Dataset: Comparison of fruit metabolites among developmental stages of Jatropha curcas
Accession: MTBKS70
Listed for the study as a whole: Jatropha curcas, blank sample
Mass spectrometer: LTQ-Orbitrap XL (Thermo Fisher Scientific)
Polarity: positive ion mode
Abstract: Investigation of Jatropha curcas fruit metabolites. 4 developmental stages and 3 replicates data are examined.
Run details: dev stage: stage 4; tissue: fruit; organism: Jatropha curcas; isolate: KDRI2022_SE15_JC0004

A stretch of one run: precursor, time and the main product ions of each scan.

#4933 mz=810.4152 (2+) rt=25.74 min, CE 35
strong (>30%): 680.083 736.599
medium (5-30%): 666.128 681.109 722.359 723.099 737.496 788.071 789.056 801.779 802.567 1065.451 1066.425 1164.477 1165.477 1221.446 1222.469
weak (<5%): 1166.486

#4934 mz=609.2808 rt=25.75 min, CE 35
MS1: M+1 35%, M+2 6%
strong (>30%): 397.219 398.265 448.228 449.257 578.321
medium (5-30%): 195.029 196.086 236.104 237.217 365.242 366.215 368.199 369.190 436.226 437.167 577.302
weak (<5%): 435.380 592.344 593.292

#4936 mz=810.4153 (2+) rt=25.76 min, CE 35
strong (>30%): 679.841 736.577
medium (5-30%): 666.072 680.527 722.607 737.511 788.037 801.714 1065.443 1164.483 1165.478 1221.490 1222.577
weak (<5%): 681.491 727.852 789.037 793.234 794.071 994.427 1066.405

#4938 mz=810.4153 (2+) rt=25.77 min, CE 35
strong (>30%): 680.052 736.313 737.102 802.072
medium (5-30%): 665.761 666.381 681.040 722.621 788.165 793.242 794.156 801.456 1065.349 1066.417 1164.471 1165.533 1221.520 1222.571
weak (<5%): 727.599 789.046 994.462 1166.518

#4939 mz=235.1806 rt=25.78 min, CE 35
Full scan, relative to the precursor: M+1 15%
strong (>30%): 86.051
medium (5-30%): 87.067

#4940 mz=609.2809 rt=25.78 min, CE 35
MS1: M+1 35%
strong (>30%): 397.174 398.212 448.173 449.194 578.281
medium (5-30%): 195.111 196.179 236.141 365.284 366.224 368.196 369.217 436.210 437.268 577.252 592.176

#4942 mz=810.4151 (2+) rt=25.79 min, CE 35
strong (>30%): 679.832 680.655 736.285 737.004 1164.568
medium (5-30%): 665.799 666.618 722.694 727.987 738.061 788.069 789.080 793.378 801.354 802.002 994.504 1065.326 1066.578 1165.537 1166.449 1221.481 1222.419

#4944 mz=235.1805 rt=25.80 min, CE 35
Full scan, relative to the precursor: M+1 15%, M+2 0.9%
strong (>30%): 86.053
medium (5-30%): 87.052

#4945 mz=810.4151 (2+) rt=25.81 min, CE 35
strong (>30%): 680.019 736.572 801.893
medium (5-30%): 666.095 681.054 722.564 737.482 788.099 793.395 1065.331 1164.480 1165.458 1221.562 1222.626
weak (<5%): 723.617 789.030 1066.407 1166.449

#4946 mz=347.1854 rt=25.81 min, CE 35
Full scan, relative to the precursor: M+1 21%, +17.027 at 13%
strong (>30%): 311.155 329.134
medium (5-30%): 283.204 301.114
weak (<5%): 271.166

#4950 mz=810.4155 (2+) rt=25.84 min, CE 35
strong (>30%): 680.095 736.580
medium (5-30%): 665.834 666.495 681.104 722.619 737.404 738.029 788.113 793.044 801.889 1065.467 1164.439 1165.451 1221.485
weak (<5%): 789.076 994.325 1066.476 1166.509 1222.564

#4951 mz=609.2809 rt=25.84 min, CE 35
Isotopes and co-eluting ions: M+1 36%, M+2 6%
strong (>30%): 397.235 398.208 448.212 449.195 578.306
medium (5-30%): 195.072 196.157 236.152 365.243 366.236 368.207 369.323 436.231 437.319 577.281 592.167
weak (<5%): 593.220

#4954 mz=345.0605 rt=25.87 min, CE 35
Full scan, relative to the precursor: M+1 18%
strong (>30%): 313.046 330.006
medium (5-30%): 314.085 331.120

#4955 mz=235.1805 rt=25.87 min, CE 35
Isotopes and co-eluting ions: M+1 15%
strong (>30%): 86.068
medium (5-30%): 87.064

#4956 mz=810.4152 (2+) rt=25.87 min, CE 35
strong (>30%): 680.557 736.686 802.332
medium (5-30%): 665.796 666.565 679.884 722.724 723.488 737.445 787.979 788.646 793.195 794.069 801.598 1065.424 1066.431 1164.469 1165.482 1166.488 1221.539 1222.445
weak (<5%): 994.326

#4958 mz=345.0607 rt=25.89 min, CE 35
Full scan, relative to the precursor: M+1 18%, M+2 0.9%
strong (>30%): 313.047 330.062
medium (5-30%): 314.105 331.102

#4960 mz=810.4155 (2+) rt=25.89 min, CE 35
strong (>30%): 679.787 736.306 737.103
medium (5-30%): 666.069 667.017 680.392 681.024 722.348 723.084 727.744 788.105 793.172 801.313 801.994 994.318 1065.442 1066.389 1164.419 1165.444 1166.446 1221.439 1222.544

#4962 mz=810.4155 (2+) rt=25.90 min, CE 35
strong (>30%): 680.216 736.769 802.479
medium (5-30%): 666.176 681.107 722.760 737.520 788.692 793.719 801.787 1065.404 1066.366 1164.383 1165.442 1166.519 1222.542
weak (<5%): 723.527 1221.585

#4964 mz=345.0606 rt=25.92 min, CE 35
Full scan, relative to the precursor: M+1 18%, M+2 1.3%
strong (>30%): 313.024 330.090
medium (5-30%): 314.103 331.112

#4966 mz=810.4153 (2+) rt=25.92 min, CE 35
strong (>30%): 680.028 736.590
medium (5-30%): 666.065 681.079 722.409 723.061 737.577 787.767 788.537 793.266 801.712 1065.419 1164.468 1165.441 1221.452
weak (<5%): 728.067 794.023 1066.450 1166.460 1222.509

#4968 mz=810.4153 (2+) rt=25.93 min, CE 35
strong (>30%): 680.197 736.923 802.241
medium (5-30%): 666.228 681.043 722.839 788.249 788.986 793.748 802.975 1065.538 1066.474 1164.420 1165.443 1166.500 1222.447
weak (<5%): 723.554

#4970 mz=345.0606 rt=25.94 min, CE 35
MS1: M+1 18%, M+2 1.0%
strong (>30%): 313.055 330.055
medium (5-30%): 314.040 331.025

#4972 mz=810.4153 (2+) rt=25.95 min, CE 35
strong (>30%): 680.059 736.319 737.076 1164.455
medium (5-30%): 308.226 666.043 681.042 722.600 723.563 727.666 728.520 787.812 788.554 793.066 793.785 801.822 994.364 1065.406 1066.410 1165.560 1221.477 1222.521

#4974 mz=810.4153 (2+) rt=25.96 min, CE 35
strong (>30%): 680.219 736.741 802.469
medium (5-30%): 665.816 666.422 681.029 722.728 737.531 788.164 788.944 801.773 1065.488 1066.417 1164.418 1165.469 1166.446 1221.504 1222.515
weak (<5%): 723.482 793.509 995.301

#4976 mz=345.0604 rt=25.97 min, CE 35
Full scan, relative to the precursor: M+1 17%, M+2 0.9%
strong (>30%): 313.070 330.038
medium (5-30%): 314.081 331.097

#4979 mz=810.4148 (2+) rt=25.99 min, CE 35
strong (>30%): 680.109 736.306 736.962 801.818 802.499
medium (5-30%): 665.898 666.605 681.000 722.842 788.223 1065.371 1066.420 1164.403 1165.462 1166.512 1221.418 1222.467
weak (<5%): 788.896 794.037 994.351

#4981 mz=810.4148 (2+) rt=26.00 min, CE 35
strong (>30%): 679.883 680.561 736.341 737.077
medium (5-30%): 665.806 666.500 722.629 723.451 727.637 738.045 788.053 789.104 793.622 801.366 802.088 994.439 1065.417 1164.418 1165.517 1166.529 1221.455 1222.500

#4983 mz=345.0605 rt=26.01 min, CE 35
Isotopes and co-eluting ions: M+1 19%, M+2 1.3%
strong (>30%): 313.068 330.042
medium (5-30%): 314.073 331.032

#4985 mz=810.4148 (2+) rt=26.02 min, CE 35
strong (>30%): 680.147 736.354 737.016 801.768 802.482
medium (5-30%): 666.177 666.950 681.011 722.452 723.084 788.281 789.059 794.070 1065.391 1066.426 1164.391 1165.480 1166.483 1221.470 1222.545
weak (<5%): 793.234 994.342

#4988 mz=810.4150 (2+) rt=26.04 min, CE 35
strong (>30%): 680.051 736.562
medium (5-30%): 666.050 681.162 722.408 723.050 737.539 788.041 789.026 801.755 802.422 994.436 1065.413 1164.479 1165.474 1221.481
weak (<5%): 793.194 1066.514 1166.430 1222.523

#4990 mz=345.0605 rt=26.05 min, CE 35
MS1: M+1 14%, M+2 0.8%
strong (>30%): 313.063 330.090
medium (5-30%): 314.030

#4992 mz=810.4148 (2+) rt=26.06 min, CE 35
strong (>30%): 679.995 736.573
medium (5-30%): 666.089 680.999 722.420 723.023 737.512 788.040 793.119 801.870 1065.369 1164.464 1165.495 1221.483 1222.561
weak (<5%): 728.472 994.452 1066.480

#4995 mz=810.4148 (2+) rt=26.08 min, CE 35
strong (>30%): 680.023 736.806
medium (5-30%): 666.039 681.055 722.344 723.110 787.820 788.573 801.771 1065.396 1164.432 1165.457 1221.469
weak (<5%): 794.029 802.506 1222.427

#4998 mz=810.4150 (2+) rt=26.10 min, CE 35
strong (>30%): 736.555
medium (5-30%): 665.773 666.488 679.799 680.499 722.402 723.151 727.927 737.544 787.840 788.517 802.009 1065.417 1164.465 1165.480 1221.461 1222.472
weak (<5%): 793.142 793.962 994.404

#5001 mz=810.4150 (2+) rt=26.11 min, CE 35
strong (>30%): 679.806 680.495 736.378 737.063 802.035
medium (5-30%): 665.824 666.546 681.556 722.568 738.011 787.786 788.581 792.979 793.796 801.394 994.425 1065.427 1066.459 1164.431 1165.501 1221.475 1222.447

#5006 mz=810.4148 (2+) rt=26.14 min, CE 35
strong (>30%): 680.068 736.567
medium (5-30%): 665.952 681.057 722.627 737.506 788.147 793.603 801.395 802.128 1065.403 1066.448 1164.477 1165.510 1221.468
weak (<5%): 666.968 994.401

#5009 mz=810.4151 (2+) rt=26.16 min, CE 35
strong (>30%): 679.985 736.309 737.003
medium (5-30%): 666.099 680.990 722.647 727.724 738.025 788.105 793.141 801.721 994.300 1065.426 1066.409 1164.397 1165.463 1166.507 1221.443 1222.512
weak (<5%): 723.564 789.145 794.110

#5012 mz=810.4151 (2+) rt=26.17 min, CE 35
strong (>30%): 679.817 680.567 736.285 737.042 801.776 1164.454
medium (5-30%): 665.828 666.640 722.642 738.112 787.912 788.632 793.149 793.949 802.600 994.370 1065.396 1066.454 1165.479 1166.482 1221.454 1222.560

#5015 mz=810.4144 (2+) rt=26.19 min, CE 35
strong (>30%): 680.023 736.551
medium (5-30%): 666.002 681.067 722.312 723.116 737.541 788.128 793.080 801.712 994.327 1065.372 1066.476 1164.479 1165.480 1221.544 1222.531

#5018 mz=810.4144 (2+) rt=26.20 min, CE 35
strong (>30%): 680.060 736.302 737.033 801.787
medium (5-30%): 666.005 667.050 681.036 722.644 727.696 738.060 787.776 788.549 793.121 793.979 802.540 994.397 1065.539 1164.392 1165.484 1166.538 1221.454 1222.477

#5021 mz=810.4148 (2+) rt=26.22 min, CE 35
strong (>30%): 680.024 736.374 737.131
medium (5-30%): 665.829 666.514 681.057 722.615 723.608 787.808 788.552 793.485 801.868 994.283 1065.484 1066.456 1164.427 1165.500 1166.562 1221.443 1222.453
weak (<5%): 456.235 728.586

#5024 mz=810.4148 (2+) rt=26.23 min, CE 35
strong (>30%): 680.017 736.393 737.051 801.822 1164.385
medium (5-30%): 666.062 680.980 722.659 723.603 738.119 788.084 789.032 793.017 793.883 802.545 994.277 1065.454 1066.479 1165.449 1166.487 1221.452 1222.494

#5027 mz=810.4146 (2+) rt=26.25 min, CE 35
strong (>30%): 680.062 736.273 737.091
medium (5-30%): 666.062 681.016 722.542 787.811 788.508 794.038 801.771 994.345 1065.412 1066.464 1164.391 1165.545 1221.507 1222.427
weak (<5%): 727.633 793.290 995.321 1166.584

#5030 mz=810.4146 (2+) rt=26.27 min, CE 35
strong (>30%): 679.770 680.648 736.372 737.126 801.810
medium (5-30%): 665.969 722.626 723.537 727.794 787.800 788.500 793.130 794.054 802.543 994.381 1065.461 1066.497 1164.441 1165.435 1166.425 1221.432 1222.493

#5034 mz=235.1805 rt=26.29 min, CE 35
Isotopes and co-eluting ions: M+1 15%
strong (>30%): 86.031
medium (5-30%): 87.092

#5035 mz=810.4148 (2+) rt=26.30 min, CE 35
strong (>30%): 736.571
medium (5-30%): 665.833 666.602 679.815 680.459 722.507 723.334 737.566 787.751 788.556 793.196 801.745 802.514 1065.415 1164.475 1165.464 1221.498
weak (<5%): 681.421 727.893 1066.498 1166.472 1222.474

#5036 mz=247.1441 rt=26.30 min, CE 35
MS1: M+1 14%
strong (>30%): 99.073
medium (5-30%): 100.064 117.116 131.103 143.092 187.099 188.203 229.094

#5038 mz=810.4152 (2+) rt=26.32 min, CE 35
strong (>30%): 680.042 736.553
medium (5-30%): 666.009 681.041 722.599 737.529 787.848 788.553 793.165 801.704 1065.408 1164.449 1165.506 1221.501 1222.561
weak (<5%): 727.768 994.375 1066.443 1166.382

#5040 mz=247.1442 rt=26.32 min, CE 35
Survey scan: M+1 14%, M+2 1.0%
strong (>30%): 99.058
medium (5-30%): 100.059 101.050 117.092 131.044 143.005 187.084 188.094
weak (<5%): 229.125

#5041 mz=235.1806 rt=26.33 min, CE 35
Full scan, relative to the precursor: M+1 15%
strong (>30%): 86.058
medium (5-30%): 87.131

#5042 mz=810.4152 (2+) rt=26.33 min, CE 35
strong (>30%): 680.166 736.309 736.978 802.106
medium (5-30%): 666.484 681.019 722.728 788.237 788.875 794.131 802.966 1065.365 1066.407 1164.402 1165.480 1166.496 1221.416 1222.511
weak (<5%): 665.764 994.397 995.379 1223.595

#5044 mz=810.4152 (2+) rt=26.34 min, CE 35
strong (>30%): 679.851 680.569 736.388 737.041
medium (5-30%): 666.079 722.552 723.330 727.788 737.978 788.070 789.108 793.128 794.048 801.749 994.334 1065.382 1066.389 1164.398 1165.449 1166.455 1221.478 1222.435

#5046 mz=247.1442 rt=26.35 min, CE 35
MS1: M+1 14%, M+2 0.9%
strong (>30%): 99.082
medium (5-30%): 100.105 101.012 117.061 131.037 143.021 187.110 188.073 229.156

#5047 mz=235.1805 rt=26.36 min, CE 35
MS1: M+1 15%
strong (>30%): 86.059
medium (5-30%): 87.099

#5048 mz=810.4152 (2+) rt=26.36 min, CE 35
strong (>30%): 680.221 737.067 802.209
medium (5-30%): 665.843 666.542 681.057 722.760 723.461 736.381 788.265 789.081 793.636 803.000 1065.365 1066.461 1164.469 1165.473 1166.385 1221.486 1222.564
weak (<5%): 801.513

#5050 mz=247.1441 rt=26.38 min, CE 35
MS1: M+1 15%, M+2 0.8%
strong (>30%): 99.075
medium (5-30%): 100.046 101.064 117.141 131.112 143.041 187.091 188.145
weak (<5%): 229.138

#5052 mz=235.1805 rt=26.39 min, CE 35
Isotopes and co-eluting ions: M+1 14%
strong (>30%): 86.026
medium (5-30%): 87.081

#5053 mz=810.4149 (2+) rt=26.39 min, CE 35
strong (>30%): 680.512 736.414 737.125 802.442
medium (5-30%): 666.158 679.806 722.791 787.973 788.589 801.740 1065.437 1066.505 1164.354 1165.468 1166.467 1221.569 1222.487
weak (<5%): 308.173 666.997 794.089 995.394

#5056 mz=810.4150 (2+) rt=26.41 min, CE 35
strong (>30%): 679.775 736.516
medium (5-30%): 665.761 666.678 680.503 722.626 737.508 787.891 788.612 793.195 802.019 1065.405 1164.505 1165.499 1221.494
weak (<5%): 994.401 1222.480

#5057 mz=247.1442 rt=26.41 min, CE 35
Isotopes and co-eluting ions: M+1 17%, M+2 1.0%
strong (>30%): 99.065
medium (5-30%): 100.071 101.125 117.021 131.030 143.068 187.091 188.110 229.104

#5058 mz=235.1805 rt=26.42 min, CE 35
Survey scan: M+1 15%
strong (>30%): 86.010

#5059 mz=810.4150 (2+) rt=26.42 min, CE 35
strong (>30%): 680.194 736.772 802.486
medium (5-30%): 666.160 681.034 723.047 736.162 737.502 788.221 789.022 801.809 1065.581 1066.506 1164.415 1165.467 1166.450 1221.572 1222.521
weak (<5%): 722.440

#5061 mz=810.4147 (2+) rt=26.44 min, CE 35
strong (>30%): 680.046 736.557
medium (5-30%): 665.849 666.513 681.046 722.657 737.503 787.823 788.609 793.205 802.017 1065.425 1164.521 1165.547 1221.475 1222.467
weak (<5%): 791.084 801.344 994.387 1066.477
